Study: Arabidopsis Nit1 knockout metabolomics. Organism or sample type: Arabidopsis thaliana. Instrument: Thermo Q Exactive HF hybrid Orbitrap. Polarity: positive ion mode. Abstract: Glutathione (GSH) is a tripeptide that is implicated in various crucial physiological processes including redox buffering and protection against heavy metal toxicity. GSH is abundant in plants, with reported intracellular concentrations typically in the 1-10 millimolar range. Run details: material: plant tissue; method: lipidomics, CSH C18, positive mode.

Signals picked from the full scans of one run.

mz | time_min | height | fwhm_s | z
422.807 | 3.64 | 6.2e5 | 3 | 2
543.442 | 3.64 | 4.9e5 | 2 | 1
762.517 | 3.65 | 4.7e6 | 3 | 1
583.437 | 3.65 | 4.9e5 | 4 | 1
900.596 | 3.65 | 4.9e5 | 4 | 1
301.141 | 3.66 | 2.7e6 | 5 | 1
680.511 | 3.66 | 5.6e5 | 2 | 1
545.457 | 3.66 | 2.6e6 | 3 | 1
822.514 | 3.66 | 1.7e6 | 3 | 1
827.470 | 3.66 | 1.3e6 | 2 | 1
805.488 | 3.66 | 8.8e5 | 2 | -
776.524 | 3.67 | 3.1e6 | 2 | 1
832.527 | 3.67 | 2.3e6 | 3 | 1
950.637 | 3.67 | 1.7e6 | 2 | 1
790.560 | 3.67 | 1.6e6 | 6 | -
794.533 | 3.67 | 1.3e6 | 2 | 1
131.163 | 3.67 | 1.1e6 | 33 | -
479.374 | 3.67 | 1.1e6 | 3 | 1
688.493 | 3.67 | 8.1e5 | 2 | 1
837.481 | 3.67 | 5.9e5 | 3 | 1
788.545 | 3.68 | 4.1e6 | 3 | 1
360.324 | 3.68 | 2.1e6 | 2 | 1
810.525 | 3.68 | 1.2e6 | 3 | 1
214.099 | 3.68 | 9.5e5 | 13 | -
476.330 | 3.68 | 8.4e5 | 2 | 1
770.534 | 3.68 | 7.1e5 | 3 | 1
853.485 | 3.68 | 7.0e5 | 2 | 1
675.678 | 3.68 | 6.2e5 | 2 | -
459.303 | 3.68 | 5.1e5 | 2 | -
410.778 | 3.69 | 2.5e6 | 2 | 2
571.437 | 3.69 | 1.5e6 | 2 | 1
848.530 | 3.69 | 1.0e6 | 3 | 1
571.473 | 3.69 | 1.0e6 | 3 | 1
771.446 | 3.69 | 5.2e5 | 3 | 1
791.529 | 3.70 | 5.0e6 | 2 | 1
774.565 | 3.70 | 3.6e6 | 2 | 1
820.550 | 3.70 | 3.3e6 | 3 | 1
957.556 | 3.70 | 2.2e6 | 3 | 1
786.574 | 3.70 | 1.7e6 | 2 | 1
589.484 | 3.70 | 1.7e6 | 3 | 1
845.503 | 3.70 | 1.3e6 | 3 | 1
840.545 | 3.70 | 1.2e6 | 3 | -
800.544 | 3.70 | 1.1e6 | 3 | 1
952.601 | 3.70 | 1.1e6 | 2 | 1
890.590 | 3.70 | 9.6e5 | 3 | 1
796.547 | 3.70 | 8.9e5 | 2 | 1
366.264 | 3.70 | 8.0e5 | 24 | -
874.558 | 3.70 | 4.8e5 | 3 | 1
761.498 | 3.70 | 4.0e6 | 3 | -
425.802 | 3.70 | 2.5e6 | 5 | 2
783.480 | 3.70 | 1.9e6 | 3 | 1
778.523 | 3.70 | 1.5e6 | 2 | 1
395.368 | 3.70 | 1.4e6 | 3 | -
714.508 | 3.70 | 8.7e5 | 3 | 1
805.460 | 3.70 | 5.4e5 | 2 | -
782.535 | 3.70 | 5.3e5 | 6 | 1
435.347 | 3.71 | 1.8e6 | 2 | -
786.506 | 3.71 | 1.2e6 | 2 | 1
793.487 | 3.71 | 7.3e5 | 2 | 1
702.215 | 3.72 | 3.6e6 | 2 | 1
758.497 | 3.72 | 1.0e6 | 3 | 1
880.725 | 3.72 | 1.0e6 | 2 | -
451.355 | 3.72 | 9.2e5 | 2 | -
945.556 | 3.73 | 3.8e6 | 2 | 1
409.781 | 3.73 | 1.9e6 | 3 | 2
401.784 | 3.73 | 1.6e6 | 4 | 2
492.405 | 3.73 | 1.6e6 | 2 | 1
475.379 | 3.73 | 1.3e6 | 2 | 1
130.065 | 3.73 | 9.9e5 | 1 | -
798.565 | 3.73 | 9.4e5 | 6 | 1
206.090 | 3.73 | 7.4e5 | 35 | -
885.478 | 3.73 | 6.7e5 | 2 | 1
242.121 | 3.73 | 5.5e5 | 35 | -
940.600 | 3.73 | 4.1e6 | 2 | 1
863.496 | 3.73 | 2.4e6 | 3 | 1
187.062 | 3.73 | 8.8e5 | 34 | -
505.401 | 3.73 | 7.7e5 | 2 | -
806.535 | 3.74 | 6.1e5 | 7 | -
730.503 | 3.75 | 1.2e6 | 3 | 1
352.358 | 3.75 | 6.7e5 | 2 | -
403.300 | 3.75 | 6.2e5 | 3 | 1
857.519 | 3.76 | 4.7e6 | 2 | -
533.414 | 3.76 | 8.4e5 | 2 | 1
137.854 | 3.76 | 5.3e5 | 2 | -
879.501 | 3.76 | 2.4e6 | 3 | 1
236.168 | 3.76 | 2.0e6 | 45 | -
389.135 | 3.76 | 1.6e6 | 3 | 1
726.508 | 3.76 | 1.5e6 | 4 | 1
567.421 | 3.76 | 9.7e5 | 3 | -
408.774 | 3.76 | 5.8e5 | 4 | 2
187.058 | 3.76 | 5.2e5 | 33 | -
767.471 | 3.77 | 4.0e6 | 2 | 1
772.550 | 3.77 | 2.9e6 | 2 | 1
409.329 | 3.77 | 2.1e6 | 2 | 1
404.374 | 3.77 | 1.8e6 | 2 | 1
860.602 | 3.77 | 1.5e6 | 3 | 1
387.347 | 3.77 | 1.5e6 | 2 | 1
784.513 | 3.77 | 1.3e6 | 2 | 1
613.427 | 3.77 | 1.1e6 | 2 | 1
816.539 | 3.77 | 9.5e5 | 4 | 1
306.279 | 3.77 | 8.8e5 | 2 | -
595.473 | 3.77 | 6.7e5 | 2 | 1
667.432 | 3.77 | 6.4e5 | 3 | 1
580.458 | 3.78 | 4.1e6 | 3 | 1
808.550 | 3.78 | 3.1e6 | 4 | 1
585.412 | 3.78 | 3.0e6 | 3 | 1
337.274 | 3.78 | 1.3e6 | 2 | 1
1147.837 | 3.78 | 9.0e5 | 2 | 1
714.507 | 3.78 | 5.6e5 | 3 | 1
383.368 | 3.78 | 4.1e6 | 3 | 1
404.778 | 3.78 | 1.7e6 | 4 | 2
820.522 | 3.78 | 7.2e5 | 3 | 1
559.437 | 3.79 | 2.6e6 | 3 | 1
766.548 | 3.80 | 1.2e6 | 3 | 1
759.445 | 3.80 | 9.8e5 | 2 | 1
559.473 | 3.80 | 7.5e5 | 2 | 1
836.529 | 3.80 | 6.8e5 | 2 | 1
796.550 | 3.80 | 6.0e5 | 2 | 1
957.557 | 3.80 | 5.5e5 | 4 | 1
734.499 | 3.80 | 5.0e5 | 3 | 1
782.498 | 3.81 | 1.7e6 | 3 | 1
156.113 | 3.81 | 9.0e5 | 117 | -
163.133 | 3.81 | 1.6e6 | 14 | -
214.102 | 3.81 | 1.2e6 | 16 | -
216.095 | 3.81 | 8.6e5 | 56 | -
160.023 | 3.81 | 5.7e5 | 3 | -
301.141 | 3.82 | 1.9e6 | 5 | 1
770.534 | 3.82 | 7.3e5 | 3 | 1
715.432 | 3.82 | 5.6e5 | 3 | 1
632.395 | 3.82 | 5.2e5 | 2 | 1
710.477 | 3.83 | 3.5e6 | 4 | -
506.421 | 3.83 | 3.0e6 | 7 | 1
188.127 | 3.83 | 1.2e6 | 3 | -
597.413 | 3.83 | 1.1e6 | 2 | 1
804.540 | 3.83 | 8.8e5 | 3 | 1
463.354 | 3.83 | 8.8e5 | 3 | 1
592.458 | 3.83 | 8.7e5 | 3 | 1
800.581 | 3.83 | 8.2e5 | 4 | 1
188.133 | 3.83 | 7.5e5 | 3 | -
520.437 | 3.83 | 7.3e5 | 6 | -
457.272 | 3.83 | 5.2e5 | 2 | -
188.378 | 3.83 | 5.2e5 | 3 | -
884.556 | 3.83 | 1.0e6 | 2 | 1
395.367 | 3.83 | 6.0e5 | 2 | -
949.530 | 3.83 | 5.8e5 | 2 | -
816.576 | 3.84 | 6.9e5 | 2 | 1
493.441 | 3.85 | 6.4e5 | 3 | 1
494.384 | 3.85 | 5.9e5 | 2 | 1
840.538 | 3.85 | 5.7e5 | 1 | -
832.524 | 3.85 | 5.7e5 | 2 | -
475.430 | 3.85 | 5.5e5 | 3 | -
413.802 | 3.86 | 5.5e5 | 2 | -
791.541 | 3.86 | 4.4e6 | 3 | -
798.566 | 3.86 | 7.3e5 | 3 | -
602.477 | 3.87 | 2.4e6 | 3 | -
304.212 | 3.87 | 2.4e6 | 2 | -
469.280 | 3.87 | 1.3e6 | 2 | -
146.360 | 3.88 | 3.8e6 | 3 | -
337.274 | 3.88 | 2.3e6 | 3 | -
461.326 | 3.88 | 1.8e6 | 2 | -
475.342 | 3.88 | 1.7e6 | 3 | -
764.151 | 3.88 | 3.2e6 | 2 | 2
233.190 | 3.88 | 3.1e6 | 3 | -
146.364 | 3.88 | 2.8e6 | 3 | -
305.211 | 3.88 | 2.0e6 | 2 | -
146.611 | 3.88 | 1.8e6 | 3 | -
309.243 | 3.88 | 1.7e6 | 3 | -
146.614 | 3.88 | 1.4e6 | 3 | -
261.221 | 3.88 | 7.3e5 | 3 | -
515.374 | 3.89 | 1.7e6 | 3 | -
191.882 | 3.89 | 5.1e5 | 3 | -
128.062 | 3.90 | 1.1e6 | 3 | -
215.088 | 3.91 | 7.3e5 | 3 | -
238.657 | 3.94 | 4.5e6 | 3 | 2
238.900 | 3.94 | 4.4e6 | 3 | -
238.908 | 3.94 | 2.6e6 | 3 | -
596.477 | 3.95 | 1.6e6 | 3 | -
776.540 | 3.95 | 9.4e5 | 2 | -
153.368 | 3.95 | 8.8e5 | 3 | -
822.566 | 3.96 | 4.6e6 | 2 | 1
792.563 | 3.96 | 4.4e6 | 2 | -
826.596 | 3.96 | 3.7e6 | 3 | 1
982.648 | 3.96 | 2.9e6 | 2 | 1
711.480 | 3.96 | 1.8e6 | 3 | -
413.802 | 3.96 | 1.3e6 | 2 | 2
568.427 | 3.96 | 1.2e6 | 2 | -
808.549 | 3.96 | 8.1e5 | 4 | -
421.323 | 3.96 | 6.7e5 | 3 | -
816.539 | 3.96 | 6.3e5 | 2 | -
411.786 | 3.97 | 1.9e6 | 2 | 2
392.288 | 3.97 | 1.6e6 | 16 | -
591.499 | 3.97 | 1.5e6 | 2 | -
630.510 | 3.97 | 8.1e5 | 3 | -
752.531 | 3.97 | 4.9e6 | 3 | 1
208.631 | 3.97 | 1.6e6 | 2 | -
792.525 | 3.97 | 1.3e6 | 2 | 1
208.638 | 3.97 | 1.0e6 | 2 | -
208.882 | 3.97 | 8.6e5 | 2 | -
445.367 | 3.98 | 1.4e6 | 2 | -
602.479 | 3.98 | 5.7e5 | 5 | -
142.865 | 3.99 | 2.7e6 | 3 | -
415.225 | 3.99 | 1.3e6 | 3 | -
190.125 | 4.00 | 4.0e6 | 3 | -
190.130 | 4.00 | 2.6e6 | 3 | -
142.869 | 4.00 | 1.9e6 | 3 | -
190.375 | 4.00 | 1.7e6 | 3 | -
830.592 | 4.00 | 1.3e6 | 3 | -
143.116 | 4.00 | 1.1e6 | 3 | -
190.381 | 4.00 | 1.1e6 | 3 | -
185.868 | 4.00 | 9.8e5 | 3 | -
143.120 | 4.00 | 8.5e5 | 3 | -
725.475 | 4.00 | 7.6e5 | 2 | -
159.030 | 4.00 | 7.3e5 | 3 | -
304.207 | 4.00 | 6.9e5 | 2 | -
447.251 | 4.00 | 6.8e5 | 2 | -
185.873 | 4.00 | 6.7e5 | 3 | -
787.523 | 4.00 | 1.2e6 | 4 | -
311.259 | 4.00 | 1.1e6 | 3 | -
465.262 | 4.00 | 1.0e6 | 3 | -
765.472 | 4.01 | 3.0e6 | 4 | 1
860.557 | 4.02 | 4.5e6 | 4 | 1
341.305 | 4.02 | 1.3e6 | 5 | -
433.332 | 4.02 | 1.2e6 | 6 | -
212.632 | 4.02 | 7.3e5 | 2 | -
429.373 | 4.02 | 6.5e5 | 3 | -
611.468 | 4.02 | 6.4e5 | 2 | -
143.373 | 4.02 | 5.9e5 | 3 | -
212.639 | 4.02 | 5.4e5 | 3 | -
764.018 | 4.02 | 1.5e6 | 3 | 1
714.515 | 4.02 | 1.0e6 | 2 | 1
537.416 | 4.02 | 8.4e5 | 5 | 1
184.125 | 4.02 | 7.8e5 | 2 | -
143.369 | 4.02 | 6.9e5 | 3 | -
184.371 | 4.02 | 5.2e5 | 2 | -
184.120 | 4.03 | 1.1e6 | 2 | -
772.549 | 4.04 | 2.7e6 | 2 | 1
750.507 | 4.04 | 2.2e6 | 3 | 1
942.615 | 4.04 | 2.0e6 | 2 | 1
734.522 | 4.04 | 4.2e6 | 2 | 1
392.778 | 4.04 | 4.0e6 | 3 | 2
876.561 | 4.04 | 3.9e6 | 3 | 1
599.504 | 4.04 | 3.1e6 | 3 | 1
214.102 | 4.04 | 1.1e6 | 3 | -
802.597 | 4.04 | 8.7e5 | 3 | 1
806.539 | 4.04 | 8.5e5 | 2 | 1
816.540 | 4.04 | 8.4e5 | 2 | 1
824.542 | 4.04 | 6.7e5 | 3 | -
862.561 | 4.04 | 6.5e5 | 4 | -
359.316 | 4.04 | 5.2e5 | 10 | -
859.535 | 4.05 | 1.4e6 | 3 | -
855.500 | 4.05 | 1.3e6 | 5 | 1
947.572 | 4.05 | 7.0e5 | 2 | 1
338.342 | 4.05 | 5.3e5 | 6 | -
182.128 | 4.05 | 5.3e5 | 2 | -
214.078 | 4.06 | 1.4e6 | 12 | -
206.090 | 4.06 | 7.0e5 | 12 | -
214.074 | 4.06 | 5.7e5 | 8 | -
599.468 | 4.06 | 1.7e6 | 2 | 1
410.778 | 4.06 | 1.3e6 | 3 | 2
214.080 | 4.06 | 1.2e6 | 9 | -
437.411 | 4.06 | 6.9e5 | 2 | 1
281.165 | 4.06 | 5.1e5 | 11 | -
258.098 | 4.06 | 5.0e5 | 10 | -
769.487 | 4.07 | 5.0e6 | 3 | 1
820.550 | 4.07 | 3.4e6 | 3 | 1
959.572 | 4.07 | 2.1e6 | 5 | 1
160.076 | 4.07 | 1.5e6 | 3 | 1
806.582 | 4.07 | 1.2e6 | 3 | 1
350.255 | 4.07 | 5.9e5 | 11 | -
563.466 | 4.07 | 5.3e5 | 4 | -
881.516 | 4.07 | 4.8e5 | 3 | 1
300.145 | 4.08 | 9.1e5 | 12 | -
436.343 | 4.08 | 7.4e5 | 8 | -
622.445 | 4.08 | 5.8e5 | 3 | 1
939.550 | 4.08 | 3.6e6 | 4 | 1
324.217 | 4.08 | 2.2e6 | 9 | 1
780.481 | 4.08 | 1.7e6 | 3 | 1
236.168 | 4.08 | 1.7e6 | 15 | -
187.058 | 4.08 | 4.8e5 | 10 | -
752.532 | 4.09 | 9.7e5 | 3 | 1
156.113 | 4.09 | 7.7e5 | 11 | -
757.488 | 4.09 | 6.1e5 | 3 | -
427.394 | 4.09 | 6.1e5 | 2 | 1
242.121 | 4.09 | 5.8e5 | 13 | -
832.571 | 4.09 | 5.6e5 | 3 | 1
561.452 | 4.10 | 2.9e6 | 3 | 1
768.564 | 4.10 | 2.3e6 | 3 | 1
199.189 | 4.10 | 1.8e6 | 17 | -
722.535 | 4.10 | 1.5e6 | 3 | 1
774.506 | 4.10 | 5.4e5 | 3 | 1
806.534 | 4.11 | 3.9e6 | 3 | 1
366.264 | 4.11 | 8.5e5 | 11 | 1
761.463 | 4.11 | 7.3e5 | 3 | 1
561.489 | 4.11 | 6.7e5 | 2 | 1
800.581 | 4.11 | 6.6e5 | 3 | 1
311.259 | 4.11 | 5.6e5 | 3 | -
838.546 | 4.11 | 5.2e5 | 2 | 1
478.390 | 4.11 | 5.2e5 | 8 | -
597.489 | 4.11 | 5.1e5 | 6 | 1
698.476 | 4.11 | 4.9e5 | 2 | -
403.771 | 4.11 | 4.1e6 | 3 | 2
301.141 | 4.11 | 1.4e6 | 6 | 1
717.448 | 4.12 | 7.9e5 | 4 | 1
200.074 | 4.12 | 6.8e5 | 12 | -
795.503 | 4.13 | 1.1e6 | 5 | 1
214.102 | 4.13 | 1.1e6 | 8 | -
408.773 | 4.13 | 5.0e5 | 3 | 2
776.521 | 4.14 | 2.5e6 | 4 | 1
750.505 | 4.14 | 1.4e6 | 2 | 1
776.233 | 4.14 | 2.4e6 | 2 | 1
724.492 | 4.14 | 1.2e6 | 3 | 1
521.457 | 4.14 | 9.2e5 | 2 | 1
968.631 | 4.14 | 8.9e5 | 2 | 1
738.530 | 4.14 | 7.2e5 | 2 | -
182.128 | 4.14 | 6.6e5 | 3 | -
247.167 | 4.14 | 5.0e5 | 11 | -
909.555 | 4.15 | 1.7e6 | 3 | 1
893.590 | 4.15 | 5.2e5 | 2 | 1
205.086 | 4.16 | 5.1e6 | 16 | -
767.485 | 4.16 | 4.9e6 | 3 | 1
904.600 | 4.16 | 4.0e6 | 2 | 1
188.631 | 4.16 | 2.0e6 | 3 | 2
188.637 | 4.16 | 1.4e6 | 3 | -
812.580 | 4.16 | 1.3e6 | 3 | 1
554.494 | 4.16 | 1.3e6 | 3 | 1
188.882 | 4.16 | 9.6e5 | 3 | -
698.476 | 4.16 | 8.8e5 | 3 | 1
188.887 | 4.16 | 5.9e5 | 3 | -
748.541 | 4.16 | 5.5e5 | 2 | -
163.133 | 4.17 | 1.8e6 | 18 | -
190.629 | 4.17 | 5.7e5 | 3 | -
439.394 | 4.17 | 5.6e5 | 2 | -
131.163 | 4.17 | 1.2e6 | 9 | -
214.106 | 4.17 | 6.0e5 | 11 | -
160.023 | 4.17 | 5.9e5 | 13 | -
670.469 | 4.18 | 2.5e6 | 3 | 1
686.476 | 4.18 | 1.9e6 | 3 | 1
447.348 | 4.18 | 5.1e5 | 6 | -
810.540 | 4.19 | 1.8e6 | 3 | 1
787.477 | 4.19 | 1.2e6 | 2 | 1
545.473 | 4.19 | 6.3e5 | 2 | -
772.546 | 4.19 | 6.2e5 | 3 | -
793.559 | 4.19 | 3.0e6 | 2 | -
788.545 | 4.19 | 1.0e6 | 3 | 1
695.465 | 4.19 | 7.3e5 | 9 | -
191.633 | 4.20 | 5.1e6 | 3 | 2
191.639 | 4.20 | 3.2e6 | 3 | 2
191.884 | 4.20 | 2.4e6 | 3 | -
749.520 | 4.20 | 2.2e6 | 3 | 1
191.890 | 4.20 | 1.5e6 | 3 | -
731.511 | 4.20 | 9.9e5 | 2 | -
599.505 | 4.20 | 9.7e5 | 2 | -
836.627 | 4.20 | 9.0e5 | 2 | -
236.074 | 4.20 | 8.1e5 | 16 | -
146.864 | 4.20 | 6.6e5 | 2 | -
219.048 | 4.21 | 7.5e5 | 15 | -
808.557 | 4.21 | 7.0e5 | 2 | -
337.274 | 4.21 | 3.0e6 | 2 | 1
307.227 | 4.21 | 2.0e6 | 3 | 1
590.479 | 4.21 | 1.2e6 | 3 | -
604.493 | 4.21 | 5.9e5 | 2 | -
159.011 | 4.21 | 5.6e5 | 5 | -
183.138 | 4.21 | 4.8e5 | 2 | -
547.472 | 4.22 | 2.6e6 | 3 | 1
736.514 | 4.22 | 2.4e6 | 3 | -
257.211 | 4.23 | 4.3e6 | 3 | -
792.420 | 4.23 | 1.2e6 | 3 | -
792.042 | 4.23 | 5.0e5 | 3 | -
184.073 | 4.24 | 4.4e6 | 3 | -
439.379 | 4.24 | 3.0e6 | 3 | -
457.389 | 4.24 | 1.3e6 | 1 | -
125.000 | 4.24 | 1.3e6 | 3 | -
195.888 | 4.24 | 5.6e5 | 3 | -
686.477 | 4.26 | 5.0e6 | 2 | 1
597.484 | 4.26 | 2.2e6 | 4 | -
239.153 | 4.26 | 2.1e6 | 2 | -
239.404 | 4.26 | 1.3e6 | 2 | -
451.357 | 4.28 | 4.9e6 | 2 | -
337.274 | 4.28 | 3.2e6 | 4 | -
714.501 | 4.28 | 1.0e6 | 6 | -
819.572 | 4.28 | 2.9e6 | 6 | -
333.242 | 4.28 | 2.7e6 | 3 | -
153.368 | 4.28 | 2.4e6 | 4 | -
757.524 | 4.29 | 2.5e6 | 3 | 1
954.615 | 4.29 | 1.5e6 | 2 | -
304.211 | 4.29 | 1.4e6 | 4 | -
503.374 | 4.29 | 1.4e6 | 3 | -
215.088 | 4.29 | 8.3e5 | 2 | -
153.372 | 4.30 | 1.9e6 | 3 | -
497.311 | 4.30 | 1.5e6 | 2 | -
214.095 | 4.30 | 1.4e6 | 3 | -
217.089 | 4.30 | 1.3e6 | 3 | -
261.221 | 4.30 | 1.3e6 | 3 | -
153.622 | 4.30 | 6.1e5 | 3 | -
630.509 | 4.31 | 1.5e6 | 3 | 1
190.629 | 4.32 | 2.2e6 | 2 | -
767.485 | 4.32 | 2.0e6 | 3 | 1
143.369 | 4.32 | 1.8e6 | 2 | -
190.634 | 4.32 | 1.4e6 | 3 | -
417.316 | 4.32 | 1.3e6 | 2 | -
